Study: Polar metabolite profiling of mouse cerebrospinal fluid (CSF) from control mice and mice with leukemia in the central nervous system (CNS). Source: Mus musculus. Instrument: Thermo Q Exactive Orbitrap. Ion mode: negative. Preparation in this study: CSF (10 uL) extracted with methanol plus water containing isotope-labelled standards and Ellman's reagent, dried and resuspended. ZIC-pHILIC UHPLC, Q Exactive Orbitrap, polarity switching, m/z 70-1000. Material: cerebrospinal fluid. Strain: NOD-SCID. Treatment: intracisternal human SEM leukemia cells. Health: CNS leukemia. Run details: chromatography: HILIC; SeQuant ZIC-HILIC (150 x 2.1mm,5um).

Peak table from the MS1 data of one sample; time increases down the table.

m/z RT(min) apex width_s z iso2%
113.036 3.36 3.9e6 14 - -
362.993 3.36 1.3e6 10 - -
275.013 3.36 9.8e5 11 - -
223.025 3.38 2.6e6 21 - -
413.030 3.38 8.7e5 12 - -
76.970 3.38 6.2e5 99 - -
176.039 3.38 5.2e5 29 - -
71.014 3.41 2.1e6 17 - -
225.041 3.41 1.1e6 20 - -
162.013 3.41 5.6e5 6 - -
215.056 3.44 8.4e5 16 - -
245.067 3.44 7.1e5 17 - -
396.999 3.44 6.1e5 19 1 -
257.030 3.46 2.5e6 31 - -
290.979 3.46 1.1e6 22 1 -
178.986 3.46 8.9e5 10 - -
155.035 3.46 7.0e5 54 - -
140.035 3.46 6.4e5 24 - -
369.047 3.46 5.5e5 11 - -
458.943 3.46 5.4e5 22 - -
305.069 3.46 5.2e5 6 - -
151.963 3.49 1.3e6 17 - -
584.909 3.49 9.5e5 10 - -
886.858 3.49 9.4e5 19 - -
125.024 3.49 8.4e5 14 - -
139.004 3.49 5.4e5 17 - -
554.933 3.49 5.3e5 14 - -
400.949 3.49 5.1e5 22 - -
392.987 3.52 4.9e6 31 - -
275.041 3.52 4.7e6 16 1 -
552.936 3.52 3.3e6 12 - -
546.961 3.52 1.1e6 25 - -
348.981 3.52 1.0e6 12 - -
193.062 3.52 9.1e5 70 - -
133.041 3.52 6.7e5 22 - -
876.868 3.52 6.2e5 14 - -
167.035 3.52 6.0e5 19 - -
112.040 3.52 5.9e5 33 - -
413.959 3.52 5.5e5 11 - -
427.173 3.52 4.9e5 6 - -
887.860 3.52 4.9e5 10 1 -
92.014 3.52 4.9e5 13 - -
385.042 3.54 1.6e6 23 - -
260.923 3.54 1.4e6 18 - -
553.940 3.54 7.3e5 10 - -
171.013 3.54 7.0e5 6 - -
380.056 3.54 5.6e5 10 - -
167.994 3.54 5.2e5 14 - -
412.956 3.57 3.1e6 14 - -
426.962 3.57 2.2e6 13 - -
183.066 3.57 1.0e6 13 - -
322.981 3.57 8.4e5 9 - -
168.966 3.57 7.9e5 24 - -
237.125 3.57 7.9e5 4 - -
126.987 3.57 5.8e5 11 - -
327.029 3.57 5.1e5 14 - -
153.989 3.57 5.0e5 13 - -
319.970 3.60 2.6e6 17 - -
204.088 3.60 2.4e6 19 - -
213.004 3.60 1.7e6 17 - -
228.052 3.60 1.4e6 23 - -
168.030 3.60 9.5e5 24 - -
227.067 3.60 6.4e5 12 - -
152.971 3.62 2.4e6 38 - -
151.964 3.62 1.8e6 22 - -
123.009 3.62 1.5e6 11 - -
179.000 3.62 8.7e5 6 - -
179.056 3.62 6.7e5 8 - -
154.070 3.62 6.0e5 11 - -
153.992 3.65 3.8e6 14 - -
426.968 3.65 3.2e6 29 - -
521.967 3.65 2.4e6 15 - -
274.985 3.65 2.1e6 25 - -
522.959 3.65 1.8e6 11 - -
426.977 3.65 1.1e6 17 - -
414.920 3.65 1.0e6 9 - -
216.933 3.65 8.6e5 25 - -
183.030 3.65 5.6e5 16 - -
367.981 3.65 4.9e5 4 - -
426.914 3.68 3.0e6 21 - -
854.887 3.68 2.9e6 27 1 -
523.963 3.69 5.6e5 7 - -
111.056 3.70 2.1e6 17 - -
105.002 3.70 1.1e6 6 - -
184.062 3.70 1.0e6 11 - -
105.022 3.70 1.0e6 16 - -
426.891 3.70 5.4e5 9 - -
431.932 3.70 5.0e5 16 - -
448.920 3.73 8.0e5 3 - -
155.963 3.73 7.8e5 19 - -
299.041 3.73 6.3e5 5 - -
293.953 3.73 6.2e5 8 - -
427.171 3.73 5.6e5 15 - -
294.961 3.75 3.0e6 40 - -
170.958 3.75 2.0e6 30 - -
394.754 3.75 1.5e6 6 - -
395.171 3.75 1.2e6 6 - -
430.941 3.75 1.0e6 15 - -
166.051 3.75 8.1e5 11 - -
108.995 3.75 8.0e5 11 - -
426.701 3.75 7.5e5 9 - -
231.955 3.75 7.2e5 6 - -
308.960 3.75 6.6e5 6 - -
340.954 3.77 2.8e6 28 - -
153.067 3.78 5.7e6 46 - -
289.954 3.78 3.7e6 33 - -
127.004 3.78 2.7e6 19 - -
339.962 3.78 2.5e6 19 - -
267.032 3.78 2.0e6 7 - -
131.024 3.78 1.6e6 11 - -
619.960 3.78 1.6e6 20 - -
168.966 3.78 9.9e5 9 - -
213.467 3.78 8.9e5 6 - -
212.965 3.81 3.5e6 19 - -
155.967 3.81 3.0e6 57 - -
83.014 3.81 1.9e6 13 - -
394.762 3.81 1.2e6 6 - -
229.036 3.81 1.1e6 11 - -
94.981 3.83 6.1e6 22 - -
293.968 3.83 3.2e6 30 - -
87.009 3.83 2.3e6 13 - -
261.959 3.83 1.7e6 24 - -
306.967 3.83 1.2e6 8 - -
364.992 3.83 6.0e5 6 - -
151.981 3.86 3.6e6 13 - -
291.957 3.86 3.3e6 29 - -
394.756 3.86 3.2e6 6 - -
430.928 3.86 2.8e6 26 - -
230.947 3.86 2.8e6 43 - -
123.009 3.86 2.8e6 30 - -
112.012 3.86 2.0e6 11 - -
395.179 3.86 2.0e6 11 - -
153.989 3.86 1.9e6 10 - -
138.002 3.86 1.7e6 16 - -
128.964 3.86 1.5e6 27 - -
825.913 3.86 1.5e6 19 - -
156.966 3.86 1.5e6 21 - -
322.989 3.86 1.2e6 5 - -
115.004 3.86 1.2e6 14 - -
302.967 3.86 7.1e5 11 - -
188.963 3.89 3.3e6 19 - -
584.937 3.89 2.8e6 16 1 -
384.944 3.89 1.7e6 39 - -
112.987 3.89 1.6e6 11 - -
114.968 3.89 1.5e6 25 - -
183.078 3.89 1.2e6 46 - -
225.997 3.89 1.0e6 3 - -
618.957 3.91 5.3e6 25 - -
258.089 3.91 1.5e6 6 - -
226.009 3.91 1.2e6 4 - -
140.990 3.91 9.8e5 6 - -
823.916 3.94 5.3e6 57 - -
142.963 3.94 3.2e6 55 - -
185.961 3.94 1.5e6 29 - -
94.996 3.94 1.3e6 11 - -
87.995 3.94 1.1e6 8 - -
366.971 3.94 1.1e6 5 - -
88.106 3.94 1.0e6 8 - -
394.901 3.94 9.4e5 6 - -
156.959 3.97 4.7e6 46 - -
383.952 3.97 1.7e6 23 - -
230.995 3.97 1.6e6 8 - -
586.933 3.98 1.3e6 14 - -
232.986 3.99 1.8e6 7 - -
348.012 3.99 1.3e6 3 - -
98.743 4.02 4.8e6 17 - -
257.959 4.02 2.0e6 3 - -
195.004 4.02 1.6e6 8 - -
178.986 4.02 1.0e6 6 - -
824.911 4.04 4.3e6 47 - -
395.176 4.04 4.2e6 20 - -
154.996 4.04 3.6e6 9 - -
258.093 4.04 3.5e6 18 - -
181.992 4.04 3.4e6 30 - -
201.002 4.04 2.9e6 8 - -
136.004 4.04 2.8e6 30 - -
256.974 4.04 2.6e6 6 - -
145.014 4.04 2.4e6 48 - -
205.974 4.04 2.2e6 10 - -
795.939 4.04 1.6e6 6 - -
226.009 4.04 1.2e6 4 - -
178.988 4.04 1.2e6 11 - -
305.978 4.04 1.0e6 8 - -
241.975 4.04 9.4e5 5 - -
261.973 4.07 3.3e6 9 - -
306.967 4.07 3.1e6 7 - -
812.923 4.07 3.0e6 29 - -
147.020 4.07 1.9e6 6 - -
105.022 4.07 1.6e6 24 - -
189.992 4.07 1.2e6 6 - -
243.990 4.07 1.0e6 5 - -
394.924 4.10 3.5e6 21 - -
394.751 4.10 3.1e6 9 - -
257.869 4.10 2.6e6 9 - -
212.017 4.10 1.7e6 6 - -
228.008 4.10 1.2e6 3 - -
185.961 4.12 2.3e6 9 - -
262.983 4.12 2.1e6 3 - -
138.968 4.12 2.0e6 30 - -
156.001 4.12 1.6e6 9 - -
